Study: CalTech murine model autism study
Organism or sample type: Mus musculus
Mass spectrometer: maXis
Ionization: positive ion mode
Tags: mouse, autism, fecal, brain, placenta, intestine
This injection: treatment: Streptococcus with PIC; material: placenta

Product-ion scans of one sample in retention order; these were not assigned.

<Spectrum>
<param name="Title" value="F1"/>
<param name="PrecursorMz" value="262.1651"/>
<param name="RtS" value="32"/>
<x>86.0967 88.0781 120.0821 129.0094 132.0671 132.1022 160.9068 182.9736 183.0793 192.8131 209.0275 211.0064 216.0363 224.0186 232.9815 237.0281 246.0895 246.1290 251.0013 253.3026 255.0397</x>
<rel>10 5 6 7 10 100 7 7 10 7 8 9 13 9 10 8 6 13 6 7 5</rel>
</Spectrum>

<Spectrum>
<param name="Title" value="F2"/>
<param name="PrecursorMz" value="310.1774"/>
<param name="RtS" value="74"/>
<x>98.0621 116.0696 120.0803 126.0520 144.0832 147.0421 167.1250 195.0901 195.1144 213.1238 213.9491 215.1395 230.0824 237.0364 241.0169 255.0381 256.9563 264.1117 277.0699 292.1159 308.2284 310.1771</x>
<rel>8 6 8 4 5 7 11 5 8 41 5 5 5 5 5 8 6 7 7 9 6 100</rel>
</Spectrum>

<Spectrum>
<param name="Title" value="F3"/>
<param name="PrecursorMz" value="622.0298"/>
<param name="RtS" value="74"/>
<x>221.0111 230.1403 242.0752 258.1251 269.9404 271.9357 276.1473 277.1396 339.2209 483.0698 505.5602 526.0029 531.1204 533.5388 540.0175 558.0154 569.2180 600.2377 601.2546 619.2500 619.3001 622.0265</x>
<rel>4 5 4 9 4 5 27 6 4 5 4 4 4 4 7 5 4 5 22 6 6 100</rel>
</Spectrum>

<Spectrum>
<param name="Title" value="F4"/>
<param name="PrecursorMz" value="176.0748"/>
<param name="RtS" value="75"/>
<x>87.0279 105.9945 114.0250 119.0008 119.0661 128.9697 129.0992 132.0083 140.0213 146.9732 149.0827 153.0151 155.0001 156.9629 158.0575 159.0243 159.0486 165.0101 167.0230 176.0773</x>
<rel>7 5 10 7 4 6 6 14 11 6 10 8 9 8 9 11 43 8 5 100</rel>
</Spectrum>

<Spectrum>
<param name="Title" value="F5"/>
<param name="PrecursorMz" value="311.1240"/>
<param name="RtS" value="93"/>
<x>100.9939 121.0273 133.0344 136.0735 137.0813 147.0477 148.0091 162.0792 165.0084 165.0514 177.1288 182.0790 193.0393 213.1272 214.1181 234.9998 249.1315 268.1755 274.0395 275.2322 292.1370 311.1281</x>
<rel>20 15 19 61 18 16 19 15 15 53 21 32 15 52 26 17 23 15 17 15 20 100</rel>
</Spectrum>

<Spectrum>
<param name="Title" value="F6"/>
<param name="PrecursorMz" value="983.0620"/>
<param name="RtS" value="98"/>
<x>185.9525 249.9276 273.8797 443.9591 479.0656 490.1624 505.9161 585.9550 675.3843 675.9817 677.9799 687.0186 688.9833 789.9767 798.6945 833.9304 888.6424 921.5991 921.8789 922.0096 922.0705 923.0092</x>
<rel>4 4 6 5 3 4 3 3 3 3 9 3 3 4 4 3 4 4 4 100 13 18</rel>
</Spectrum>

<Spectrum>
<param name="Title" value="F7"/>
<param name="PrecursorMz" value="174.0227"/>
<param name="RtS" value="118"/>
<x>84.9592 86.0046 87.0244 119.0015 128.0194 133.9986 135.0046 146.0180 146.9868 147.0269 150.0126 153.0162 168.1361 174.0222</x>
<rel>6 9 6 7 31 4 11 4 6 8 17 4 7 100</rel>
</Spectrum>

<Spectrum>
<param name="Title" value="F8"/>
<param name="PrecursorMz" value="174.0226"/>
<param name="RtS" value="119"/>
<x>84.9591 86.0077 86.9946 102.0233 105.0058 128.0140 130.0135 130.0835 132.0075 133.0187 135.0066 146.9694 149.9906 150.0168 157.9988 165.0078 167.9578 171.0244 174.0220</x>
<rel>8 11 4 6 6 9 10 4 4 4 5 9 5 12 4 5 5 4 100</rel>
</Spectrum>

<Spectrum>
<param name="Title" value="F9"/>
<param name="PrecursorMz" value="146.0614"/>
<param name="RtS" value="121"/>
<x>80.9917 86.0990 100.9916 110.9764 118.0641 123.9660 127.0421 127.0721 129.0528 146.0616</x>
<rel>8 9 10 9 37 5 10 8 8 100</rel>
</Spectrum>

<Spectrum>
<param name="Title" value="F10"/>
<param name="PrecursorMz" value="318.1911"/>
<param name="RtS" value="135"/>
<x>79.0545 115.0830 132.0925 137.0479 141.0640 160.0317 172.1120 179.0799 187.0503 204.9311 229.0629 246.9240 256.0691 263.9894 267.1194 271.0979 272.2728 272.9695 277.7909 289.0600 301.1484 318.1947</x>
<rel>6 11 6 8 7 8 7 6 6 7 6 8 5 5 10 7 7 7 7 5 6 100</rel>
</Spectrum>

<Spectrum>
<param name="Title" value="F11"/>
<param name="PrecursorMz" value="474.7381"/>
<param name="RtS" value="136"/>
<x>86.0973 102.0598 129.1044 133.0623 144.0603 185.1654 213.1550 214.0593 214.1756 226.1231 256.0974 300.1888 355.1637 357.0656 369.1611 389.1269 392.1536 409.2189 420.9365 430.1864 465.7283 474.7393</x>
<rel>14 4 8 5 4 21 29 6 8 6 4 7 5 4 4 5 4 5 4 5 18 100</rel>
</Spectrum>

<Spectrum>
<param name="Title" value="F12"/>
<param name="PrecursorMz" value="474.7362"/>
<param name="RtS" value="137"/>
<x>86.0964 129.1026 152.0591 185.1652 186.1732 213.1629 226.1216 244.1429 300.1850 337.1403 337.6862 348.1971 353.0142 391.1754 395.0175 419.1155 425.1879 460.2083 464.3499 465.7303 466.2315 474.7353</x>
<rel>9 7 4 30 7 36 12 8 9 6 4 5 4 4 4 4 6 6 4 9 12 100</rel>
</Spectrum>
